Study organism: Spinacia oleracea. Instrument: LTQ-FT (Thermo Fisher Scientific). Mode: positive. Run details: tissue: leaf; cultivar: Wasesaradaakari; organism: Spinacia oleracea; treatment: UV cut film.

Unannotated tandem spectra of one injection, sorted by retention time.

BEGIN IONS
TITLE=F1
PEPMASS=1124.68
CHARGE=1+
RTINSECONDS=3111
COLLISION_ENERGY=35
995.52 8
1038.55 7
1065.59 35
1066.55 100
1067.60 6
1105.65 10
1106.57 26
END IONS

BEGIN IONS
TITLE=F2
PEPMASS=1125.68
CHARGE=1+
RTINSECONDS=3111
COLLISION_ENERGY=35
995.54 8
996.58 8
1038.70 4
1039.63 6
1066.06 22
1066.66 72
1067.57 100
1068.64 4
1106.50 21
1107.58 25
END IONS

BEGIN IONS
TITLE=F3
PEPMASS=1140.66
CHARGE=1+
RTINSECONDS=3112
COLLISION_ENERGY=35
1010.42 4
1011.46 6
1053.51 4
1054.50 4
1081.49 95
1082.50 100
1083.50 5
1121.54 32
1122.52 41
END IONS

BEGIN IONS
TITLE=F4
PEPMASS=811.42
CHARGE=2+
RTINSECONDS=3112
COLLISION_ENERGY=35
665.77 14
666.48 18
680.04 72
680.91 17
722.31 10
723.03 12
727.62 5
728.43 5
736.53 100
737.34 20
788.11 15
788.95 6
793.16 13
794.05 4
994.50 5
1065.46 7
1066.46 8
1164.44 17
1165.48 17
1166.50 6
1221.47 12
1222.42 10
END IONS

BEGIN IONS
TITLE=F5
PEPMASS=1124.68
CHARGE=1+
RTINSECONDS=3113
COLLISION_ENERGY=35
995.54 9
1038.58 6
1065.67 39
1066.55 100
1067.55 6
1105.69 9
1106.61 27
END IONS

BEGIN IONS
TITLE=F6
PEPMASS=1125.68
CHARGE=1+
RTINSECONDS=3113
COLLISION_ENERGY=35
995.55 8
996.60 9
1038.56 5
1039.57 5
1065.75 10
1066.55 89
1067.54 100
1106.59 23
1107.59 27
END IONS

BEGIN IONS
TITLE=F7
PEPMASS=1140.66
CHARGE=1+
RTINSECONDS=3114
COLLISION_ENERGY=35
1010.46 4
1011.48 4
1053.52 4
1054.60 4
1081.53 84
1082.54 100
1083.58 4
1121.51 34
1122.54 39
END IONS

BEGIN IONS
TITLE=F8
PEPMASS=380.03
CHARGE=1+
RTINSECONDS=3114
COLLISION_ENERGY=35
309.98 8
310.97 26
311.95 100
END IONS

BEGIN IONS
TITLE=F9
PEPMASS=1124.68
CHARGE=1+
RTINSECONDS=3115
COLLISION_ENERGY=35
994.50 6
995.55 7
1038.54 6
1065.56 57
1066.57 100
1067.58 7
1105.58 13
1106.59 26
END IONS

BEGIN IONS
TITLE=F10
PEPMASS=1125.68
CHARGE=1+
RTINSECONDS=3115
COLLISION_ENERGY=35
996.52 10
1038.89 4
1039.64 6
1065.74 5
1066.78 48
1067.60 100
1068.57 6
1106.65 8
1107.61 29
END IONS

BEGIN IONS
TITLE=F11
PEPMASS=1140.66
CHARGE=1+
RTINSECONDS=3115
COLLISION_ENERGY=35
1010.46 4
1011.49 6
1054.62 6
1081.54 84
1082.49 100
1083.56 5
1121.49 28
1122.49 43
END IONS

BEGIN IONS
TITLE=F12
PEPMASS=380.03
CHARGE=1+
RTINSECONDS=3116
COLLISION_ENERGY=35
310.13 12
311.18 44
311.98 100
END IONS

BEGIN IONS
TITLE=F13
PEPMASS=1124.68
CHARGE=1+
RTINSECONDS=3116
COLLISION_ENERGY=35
994.54 6
995.55 8
1038.57 6
1065.57 61
1066.54 100
1067.63 6
1105.62 16
1106.61 25
END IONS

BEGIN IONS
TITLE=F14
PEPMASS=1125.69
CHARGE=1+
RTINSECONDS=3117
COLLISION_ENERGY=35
865.36 4
995.63 5
996.54 9
1039.61 6
1066.75 51
1067.61 100
1068.62 9
1106.71 8
1107.59 30
END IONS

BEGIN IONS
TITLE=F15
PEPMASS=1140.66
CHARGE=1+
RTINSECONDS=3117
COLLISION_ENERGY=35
1010.48 6
1011.54 4
1054.57 6
1081.62 100
1082.50 95
1083.55 4
1121.54 34
1122.52 43
END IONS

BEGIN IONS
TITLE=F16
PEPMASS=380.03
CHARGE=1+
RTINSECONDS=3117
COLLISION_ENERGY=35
310.07 11
311.09 35
311.94 100
END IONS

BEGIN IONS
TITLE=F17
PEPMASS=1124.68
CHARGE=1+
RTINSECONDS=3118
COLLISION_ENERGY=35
995.52 9
1038.56 6
1065.65 27
1066.52 100
1067.57 10
1106.56 27
END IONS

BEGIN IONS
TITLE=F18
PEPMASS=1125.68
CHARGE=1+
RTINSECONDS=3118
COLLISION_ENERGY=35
995.59 4
996.53 7
1039.61 6
1066.48 56
1067.53 100
1068.60 4
1097.57 4
1106.56 11
1107.57 27
END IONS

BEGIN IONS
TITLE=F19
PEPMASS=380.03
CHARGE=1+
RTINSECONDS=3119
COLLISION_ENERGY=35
310.15 13
311.19 43
312.01 100
END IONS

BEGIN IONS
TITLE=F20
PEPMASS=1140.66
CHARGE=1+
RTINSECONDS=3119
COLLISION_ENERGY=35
1011.58 7
1054.51 6
1081.64 58
1082.54 100
1083.61 6
1121.66 22
1122.56 41
END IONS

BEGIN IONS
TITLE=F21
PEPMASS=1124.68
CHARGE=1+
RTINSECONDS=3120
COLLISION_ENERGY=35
994.72 4
995.59 8
1038.59 5
1065.58 36
1066.56 100
1067.60 6
1105.59 7
1106.60 29
END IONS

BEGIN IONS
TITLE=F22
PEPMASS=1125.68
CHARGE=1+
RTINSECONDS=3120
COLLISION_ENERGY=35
995.61 5
996.55 7
1039.62 6
1066.50 60
1067.55 100
1106.60 14
1107.56 27
END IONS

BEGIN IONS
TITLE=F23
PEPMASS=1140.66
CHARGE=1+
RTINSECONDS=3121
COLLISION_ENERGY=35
1011.54 5
1054.56 5
1081.50 44
1082.47 100
1083.48 5
1121.50 15
1122.49 40
END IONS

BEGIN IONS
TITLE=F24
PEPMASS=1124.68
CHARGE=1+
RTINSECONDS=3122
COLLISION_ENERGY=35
994.61 5
995.66 7
1038.56 6
1065.55 37
1066.59 100
1067.62 7
1105.57 8
1106.55 26
END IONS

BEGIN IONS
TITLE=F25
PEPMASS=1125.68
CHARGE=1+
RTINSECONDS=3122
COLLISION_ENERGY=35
995.65 5
996.52 6
1039.48 6
1066.52 53
1067.53 100
1068.57 5
1106.56 10
1107.57 26
END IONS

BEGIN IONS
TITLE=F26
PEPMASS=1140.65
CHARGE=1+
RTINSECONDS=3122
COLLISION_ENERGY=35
1011.52 5
1054.56 4
1081.47 38
1082.51 100
1083.54 6
1121.68 17
1122.55 38
END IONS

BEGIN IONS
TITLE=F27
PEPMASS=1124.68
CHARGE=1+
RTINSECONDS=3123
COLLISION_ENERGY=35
994.49 6
995.56 8
1037.52 4
1038.56 6
1065.52 66
1066.55 100
1067.57 7
1105.56 14
1106.57 26
END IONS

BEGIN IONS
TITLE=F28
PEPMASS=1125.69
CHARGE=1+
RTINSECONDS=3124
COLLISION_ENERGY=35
996.50 7
1039.57 7
1066.47 33
1067.51 100
1068.63 5
1106.46 6
1107.57 29
END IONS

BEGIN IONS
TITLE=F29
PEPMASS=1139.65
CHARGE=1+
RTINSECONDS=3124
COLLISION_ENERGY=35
1010.44 5
1053.55 5
1081.51 100
1082.60 11
1121.54 40
END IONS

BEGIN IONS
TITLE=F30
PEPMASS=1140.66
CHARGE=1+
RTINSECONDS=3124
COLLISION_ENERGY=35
1011.62 5
1054.51 4
1081.53 73
1082.50 100
1083.62 5
1121.55 24
1122.53 40
END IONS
